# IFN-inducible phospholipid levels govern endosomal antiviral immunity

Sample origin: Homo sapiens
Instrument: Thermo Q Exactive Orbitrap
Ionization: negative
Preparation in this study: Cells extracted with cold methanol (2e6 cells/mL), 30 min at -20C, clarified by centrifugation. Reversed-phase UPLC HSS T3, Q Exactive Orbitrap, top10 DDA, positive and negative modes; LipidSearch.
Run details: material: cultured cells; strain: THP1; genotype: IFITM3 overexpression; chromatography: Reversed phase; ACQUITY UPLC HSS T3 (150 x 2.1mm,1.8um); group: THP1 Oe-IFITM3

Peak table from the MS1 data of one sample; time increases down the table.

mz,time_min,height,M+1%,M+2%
342.266,6.24,4.8e3,-,-
211.098,6.24,4.6e3,-,-
349.207,6.26,7.1e3,-,-
512.302,6.27,2.1e4,25,-
526.317,6.27,1.9e4,31,-
303.962,6.27,4.5e3,-,-
289.947,6.27,4.4e3,-,-
498.265,6.27,4.6e4,24,-
321.245,6.27,8.2e3,-,-
296.261,6.27,4.3e3,-,-
209.155,6.29,5.4e3,-,-
255.161,6.29,4.8e3,-,-
150.067,6.30,1.6e4,-,-
621.307,6.30,6.8e3,-,-
1380.995,6.30,4.9e3,-,-
352.980,6.30,4.7e3,-,-
332.175,6.31,4.8e3,-,-
571.292,6.34,3.2e4,31,-
557.336,6.34,1.5e4,39,-
474.265,6.34,6.9e3,-,-
552.333,6.34,6.0e3,-,-
232.966,6.34,5.2e3,-,-
411.244,6.35,2.9e4,-,-
608.360,6.35,4.8e3,-,-
483.275,6.36,1.9e4,30,-
150.067,6.36,1.9e4,-,-
597.307,6.36,1.6e4,-,-
496.270,6.36,8.2e3,-,-
323.261,6.36,5.6e3,-,-
217.076,6.36,5.1e3,-,-
256.201,6.36,4.8e3,-,-
394.298,6.38,1.0e5,19,4
653.304,6.38,6.2e4,43,7
403.197,6.38,1.9e4,-,-
325.175,6.38,4.7e3,-,-
522.286,6.39,1.1e4,-,-
343.172,6.39,1.1e4,-,-
299.260,6.40,4.3e4,22,-
593.163,6.40,3.4e4,37,-
656.159,6.40,8.2e3,-,-
485.284,6.40,6.1e3,-,-
1281.004,6.40,4.7e3,-,-
370.952,6.40,4.6e3,-,-
250.146,6.42,3.6e4,16,-
455.270,6.42,1.2e4,33,-
188.010,6.42,4.3e3,-,-
210.932,6.43,4.3e3,-,-
312.256,6.44,1.1e4,-,-
571.351,6.45,5.2e3,-,-
404.200,6.46,5.0e3,-,-
499.297,6.47,8.6e3,-,-
1465.972,6.47,5.5e3,-,-
314.970,6.47,4.6e3,-,-
621.307,6.48,1.3e4,-,-
303.201,6.51,1.1e4,-,-
295.265,6.51,5.7e3,-,-
255.089,6.51,5.1e3,-,-
450.265,6.51,4.9e3,-,-
255.220,6.52,6.6e3,-,-
391.023,6.53,5.1e3,-,-
419.210,6.54,4.9e3,-,-
713.355,6.54,4.9e3,-,-
422.185,6.55,1.0e4,-,-
264.198,6.55,6.9e3,-,-
265.218,6.55,4.7e3,-,-
221.155,6.57,3.8e4,12,-
552.333,6.57,2.0e4,18,-
415.272,6.57,6.3e3,-,-
373.012,6.57,5.1e3,-,-
453.954,6.57,4.5e3,-,-
307.196,6.58,7.7e4,14,6
365.238,6.58,1.9e4,-,-
150.067,6.58,1.7e4,-,-
538.317,6.58,1.7e4,32,-
313.080,6.58,8.6e3,-,-
255.223,6.58,5.0e3,-,-
597.308,6.59,5.5e4,22,-
171.027,6.59,4.8e3,-,-
483.275,6.61,3.8e4,23,-
522.286,6.62,1.7e4,31,-
192.911,6.62,6.2e3,-,-
271.193,6.62,5.2e3,-,-
321.245,6.62,4.6e3,-,-
297.245,6.63,7.4e4,18,-
509.291,6.63,6.6e4,30,-
266.152,6.63,5.0e3,-,-
340.224,6.63,4.9e3,-,-
497.191,6.65,8.9e3,-,-
339.851,6.65,7.5e3,80,-
234.873,6.65,6.7e3,-,-
299.160,6.65,5.1e3,-,-
449.315,6.65,4.5e3,-,-
421.205,6.66,6.8e4,25,6
515.164,6.66,8.1e3,-,-
503.132,6.66,7.5e3,-,-
423.163,6.66,7.1e3,-,-
503.245,6.66,6.7e3,-,-
255.248,6.66,6.3e3,-,-
326.271,6.66,6.2e3,-,-
245.896,6.66,5.4e3,-,-
